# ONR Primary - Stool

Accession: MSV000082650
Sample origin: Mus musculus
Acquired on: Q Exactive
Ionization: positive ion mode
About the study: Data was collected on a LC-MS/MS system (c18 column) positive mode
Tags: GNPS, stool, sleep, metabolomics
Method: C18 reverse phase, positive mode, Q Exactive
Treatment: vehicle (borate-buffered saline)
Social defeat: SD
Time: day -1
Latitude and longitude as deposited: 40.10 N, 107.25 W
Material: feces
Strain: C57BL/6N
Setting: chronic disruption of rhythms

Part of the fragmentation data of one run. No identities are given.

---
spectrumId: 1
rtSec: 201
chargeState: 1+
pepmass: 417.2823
MZ: [417.2786, 86.0966, 72.0811, 167.0697, 110.9040, 70.0654, 70.8882, 187.0853, 330.3279, 153.8181]
i: [100, 17, 12, 11, 5, 5, 5, 5, 5, 4]

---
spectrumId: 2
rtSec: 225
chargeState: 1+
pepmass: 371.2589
MZ: [371.2610, 353.2480, 159.1171, 107.0857, 335.2367, 95.0856, 145.1017, 211.1488, 91.9134, 173.1322, 119.0858, 81.0701, 199.1497, 259.1697, 147.1170, 105.0703, 157.1019, 229.1604]
i: [100, 46, 19, 18, 17, 11, 10, 9, 8, 7, 7, 7, 7, 7, 7, 7, 7, 6]

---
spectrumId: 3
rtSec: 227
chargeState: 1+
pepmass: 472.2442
MZ: [180.1020, 303.1708, 347.1602, 168.0657, 348.1642, 181.1051, 472.2442, 84.0808, 86.0966, 321.6595, 252.1483, 336.6887, 310.8198, 106.9163, 204.1403, 75.0966, 54.8983]
i: [100, 26, 23, 7, 6, 5, 4, 4, 4, 3, 3, 3, 3, 3, 3, 3, 2]

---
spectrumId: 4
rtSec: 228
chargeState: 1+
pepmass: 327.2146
MZ: [327.2147, 202.0842, 109.1017, 71.0197, 81.0701, 93.0191, 107.0862, 107.1254]
i: [100, 11, 9, 8, 7, 7, 7, 6]

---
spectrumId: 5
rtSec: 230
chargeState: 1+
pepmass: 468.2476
MZ: [344.1733, 468.2497, 343.1649, 285.1595, 156.0767, 110.0715, 345.1765, 271.1452, 89.0597, 302.9316, 177.1695, 438.7576, 331.8888, 236.9817, 258.2554, 81.0695]
i: [100, 29, 19, 14, 9, 5, 4, 3, 3, 3, 2, 2, 2, 2, 2, 2]

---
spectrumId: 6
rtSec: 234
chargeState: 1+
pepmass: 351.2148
MZ: [351.2162, 99.0547, 91.9116, 145.1014, 81.9031]
i: [100, 7, 6, 6, 5]

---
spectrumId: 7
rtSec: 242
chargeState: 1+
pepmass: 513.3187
MZ: [513.3220, 331.0803, 482.7973, 60.9902, 124.0854, 163.1130]
i: [100, 25, 8, 6, 6, 6]

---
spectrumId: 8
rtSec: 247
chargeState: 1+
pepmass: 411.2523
MZ: [177.0546, 159.1163, 70.0657, 174.7905, 393.2757, 83.0953, 147.0809, 80.0808, 63.0344]
i: [100, 70, 58, 58, 57, 46, 45, 43, 36]

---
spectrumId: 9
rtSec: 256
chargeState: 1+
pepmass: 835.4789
MZ: [409.1823, 427.1940, 407.1664, 425.1765, 389.1575, 445.2039, 410.1844, 441.1746, 547.8032, 423.1572, 408.1831, 606.3163, 405.1488, 281.7384, 61.0664]
i: [100, 52, 33, 12, 11, 11, 5, 3, 3, 3, 3, 3, 3, 3, 2]

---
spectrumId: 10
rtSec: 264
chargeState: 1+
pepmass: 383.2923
MZ: [383.2878, 72.0811, 95.0855, 87.9804]
i: [100, 5, 3, 2]

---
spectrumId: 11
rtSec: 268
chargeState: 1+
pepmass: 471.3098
MZ: [471.3076, 159.1171, 109.1010, 145.1017, 95.0856, 147.1172, 173.1328, 107.0856, 453.2986, 133.1015, 187.1477, 157.1015, 121.1012, 191.1436, 81.0702, 171.1167, 123.0804, 119.0854]
i: [100, 21, 18, 18, 17, 10, 8, 8, 8, 8, 8, 7, 7, 7, 6, 6, 6, 5]

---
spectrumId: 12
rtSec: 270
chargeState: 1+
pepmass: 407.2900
MZ: [407.2892, 95.0856, 159.1169, 161.1327, 199.1486, 133.1017, 353.2486, 145.1017, 355.2650, 173.1335, 121.1002, 143.0864, 109.1013, 81.0700, 107.0855, 157.1010, 177.1276, 126.8924]
i: [100, 17, 16, 15, 12, 12, 12, 11, 10, 10, 9, 9, 9, 9, 9, 8, 8, 8]
